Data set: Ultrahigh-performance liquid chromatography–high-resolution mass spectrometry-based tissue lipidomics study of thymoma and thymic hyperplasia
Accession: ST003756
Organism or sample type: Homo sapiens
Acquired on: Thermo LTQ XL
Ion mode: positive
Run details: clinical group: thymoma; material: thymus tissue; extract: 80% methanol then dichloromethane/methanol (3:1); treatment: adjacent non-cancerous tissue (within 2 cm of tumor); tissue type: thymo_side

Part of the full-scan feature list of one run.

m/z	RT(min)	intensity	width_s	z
682.679	14.40	4.5e3	7	-
675.637	14.40	4.0e3	11	-
668.593	14.40	3.0e3	5	-
580.600	14.40	2.9e3	6	-
800.657	14.42	8.8e3	8	1
787.752	14.42	7.5e3	8	1
788.594	14.42	4.4e3	9	-
926.619	14.42	4.2e3	5	-
602.583	14.42	3.3e3	7	-
665.653	14.43	2.9e4	7	1
682.595	14.43	1.9e4	12	1
692.615	14.43	5.8e3	7	1
654.564	14.45	9.7e3	16	-
686.553	14.45	3.4e3	40	-
236.113	14.45	3.0e3	13	-
700.249	14.47	1.0e4	25	-
359.370	14.47	4.9e3	65	-
504.511	14.47	4.6e3	8	-
752.637	14.47	4.5e3	27	-
924.739	14.47	3.9e3	4	1
964.776	14.47	3.6e3	71	-
771.635	14.47	3.3e3	10	1
133.104	14.47	3.0e3	47	-
962.760	14.49	3.2e3	18	-
544.455	14.50	2.3e4	22	-
494.564	14.50	7.7e3	23	-
196.831	14.50	6.9e3	5	-
470.418	14.50	6.7e3	23	-
780.668	14.50	5.7e3	13	1
628.586	14.50	4.5e3	7	-
868.675	14.50	4.3e3	16	-
698.253	14.52	3.8e4	24	1
626.568	14.52	5.1e3	7	-
806.683	14.52	4.6e3	16	1
704.579	14.52	3.5e3	15	-
800.613	14.54	2.6e4	7	1
855.736	14.54	7.6e3	7	1
198.705	14.54	4.0e3	23	-
508.543	14.56	5.4e4	6	1
658.621	14.56	6.7e3	23	1
632.606	14.56	5.6e3	27	-
972.781	14.56	5.4e3	12	1
832.660	14.56	4.9e3	7	-
654.600	14.56	4.0e3	13	-
655.567	14.56	3.8e3	18	-
1069.846	14.56	3.4e3	5	-
674.641	14.56	2.9e3	12	-
712.642	14.56	2.9e3	9	-
680.580	14.57	5.0e4	6	1
774.598	14.57	4.4e4	8	1
956.788	14.57	8.7e3	9	-
748.581	14.57	5.5e3	7	1
946.766	14.57	5.1e3	35	1
634.622	14.57	3.8e3	11	-
964.813	14.57	3.7e3	13	-
228.149	14.57	3.6e3	8	-
778.652	14.57	3.6e3	21	-
777.777	14.57	3.0e3	11	-
988.775	14.57	2.9e3	7	-
734.627	14.59	6.0e4	6	1
250.956	14.59	5.1e4	121	-
660.637	14.59	2.3e4	31	1
706.595	14.59	1.8e4	7	1
760.642	14.59	1.4e4	9	1
194.060	14.59	5.1e3	43	-
650.643	14.59	5.1e3	21	-
990.827	14.59	4.8e3	15	1
966.794	14.59	4.6e3	15	1
926.740	14.59	3.4e3	18	-
824.613	14.59	3.3e3	6	1
1122.782	14.59	3.2e3	6	-
173.201	14.59	3.1e3	29	-
522.595	14.61	2.3e4	26	1
384.934	14.61	8.5e3	37	-
829.720	14.61	6.1e3	5	1
951.801	14.61	5.2e3	19	1
592.600	14.61	4.1e3	7	-
651.645	14.61	3.7e3	14	-
968.807	14.61	3.0e3	13	-
196.154	14.61	2.9e3	36	-
666.684	14.63	1.6e4	6	1
732.611	14.63	7.2e3	12	-
694.715	14.63	6.0e3	5	1
940.779	14.63	3.6e3	15	-
806.644	14.63	3.5e3	7	-
826.627	14.63	3.0e3	11	-
978.831	14.64	4.6e3	18	-
780.630	14.64	4.0e3	19	-
924.783	14.66	5.4e3	12	1
885.660	14.66	3.4e3	6	-
794.684	14.68	2.6e4	12	1
662.642	14.68	8.0e3	21	1
532.543	14.68	3.9e3	12	-
733.613	14.68	3.5e3	26	-
670.596	14.68	3.3e3	37	-
860.268	14.70	2.9e4	6	1
766.652	14.70	1.4e4	12	1
600.517	14.70	7.1e3	36	-
827.697	14.71	4.0e4	10	1
820.698	14.71	1.6e4	13	1
572.486	14.71	1.4e4	31	1
950.798	14.71	9.5e3	19	-
792.668	14.71	9.3e3	21	1
954.771	14.71	7.9e3	17	1
768.669	14.71	6.8e3	18	-
673.537	14.71	6.5e3	26	-
666.636	14.71	4.4e3	12	-
884.729	14.71	3.3e3	42	-
1045.846	14.71	3.0e3	11	-
550.626	14.73	1.2e4	39	-
718.595	14.73	1.0e4	33	-
568.564	14.73	9.8e3	47	-
640.621	14.73	5.4e3	22	-
178.037	14.73	4.5e3	20	-
979.834	14.73	3.2e3	15	-
129.101	14.73	3.1e3	7	-
960.730	14.75	9.9e3	6	1
196.830	14.75	7.5e3	8	-
740.636	14.75	5.0e3	35	-
283.018	14.75	4.4e3	74	-
653.652	14.75	3.0e3	5	-
696.611	14.75	2.9e3	20	-
878.695	14.77	1.4e4	7	1
608.594	14.77	1.2e4	7	1
871.643	14.77	1.2e4	7	1
904.756	14.77	1.1e4	20	-
238.094	14.77	1.0e4	116	-
198.710	14.77	4.8e3	22	-
540.532	14.77	3.7e3	51	-
794.838	14.77	3.3e3	14	-
272.221	14.77	3.2e3	18	-
938.777	14.78	1.0e4	13	1
823.662	14.78	8.8e3	7	1
551.629	14.78	5.5e3	25	-
802.716	14.78	4.4e3	5	-
719.598	14.78	4.0e3	37	-
121.119	14.78	3.5e3	60	-
890.739	14.78	3.3e3	12	-
644.635	14.78	3.2e3	52	-
620.631	14.80	2.2e4	7	1
679.668	14.80	9.0e3	6	1
833.706	14.80	5.8e3	8	-
920.750	14.80	4.9e3	17	1
722.626	14.80	4.5e3	11	1
814.666	14.80	3.9e3	6	1
878.742	14.80	3.4e3	24	-
634.611	14.82	2.6e4	7	1
776.650	14.82	9.0e3	7	1
828.681	14.82	5.6e3	11	1
724.605	14.82	3.2e3	36	-
619.525	14.84	3.0e4	7	1
667.506	14.84	1.8e4	7	1
579.532	14.84	7.4e3	6	1
801.486	14.84	5.8e3	7	1
635.497	14.84	5.5e3	7	-
812.693	14.84	5.4e3	8	-
910.745	14.84	4.9e3	14	1
975.802	14.84	4.4e3	23	-
802.663	14.84	3.8e3	9	-
694.631	14.85	1.1e4	8	1
852.679	14.85	3.2e3	8	-
764.571	14.85	3.1e3	24	-
636.627	14.87	4.7e4	6	1
680.478	14.87	3.2e4	34	1
666.601	14.87	2.9e4	7	1
656.580	14.87	2.7e4	23	1
948.782	14.87	1.2e4	20	1
831.691	14.87	5.7e3	6	-
663.451	14.87	5.3e3	18	1
191.085	14.87	3.7e3	148	-
800.708	14.87	3.6e3	7	-
645.539	14.87	3.6e3	6	-
668.617	14.89	6.0e4	6	1
684.611	14.89	4.4e4	14	1
223.148	14.89	9.5e3	71	-
974.797	14.89	7.4e3	19	-
854.696	14.89	7.3e3	8	1
786.680	14.89	4.5e3	4	-
996.305	14.89	4.0e3	10	1
754.653	14.89	3.9e3	78	-
490.422	14.89	3.4e3	27	-
610.622	14.89	3.1e3	27	-
628.548	14.91	8.4e3	77	-
736.539	14.91	5.9e3	35	1
518.454	14.91	4.9e3	39	1
876.725	14.91	3.6e3	16	1
636.553	14.91	3.5e3	41	-
1136.799	14.92	2.6e4	6	1
902.741	14.92	6.7e3	23	-
1153.825	14.92	6.0e3	7	1
705.720	14.92	3.5e3	5	-
1160.759	14.92	3.2e3	4	-
112.075	14.92	2.9e3	33	-
798.679	14.94	2.4e4	7	1
580.600	14.94	6.7e3	6	1
692.616	14.94	5.2e3	7	1
720.645	14.94	3.7e3	6	-
786.659	14.94	3.1e3	11	-
956.788	14.96	2.7e4	11	1
958.803	14.96	2.0e4	9	1
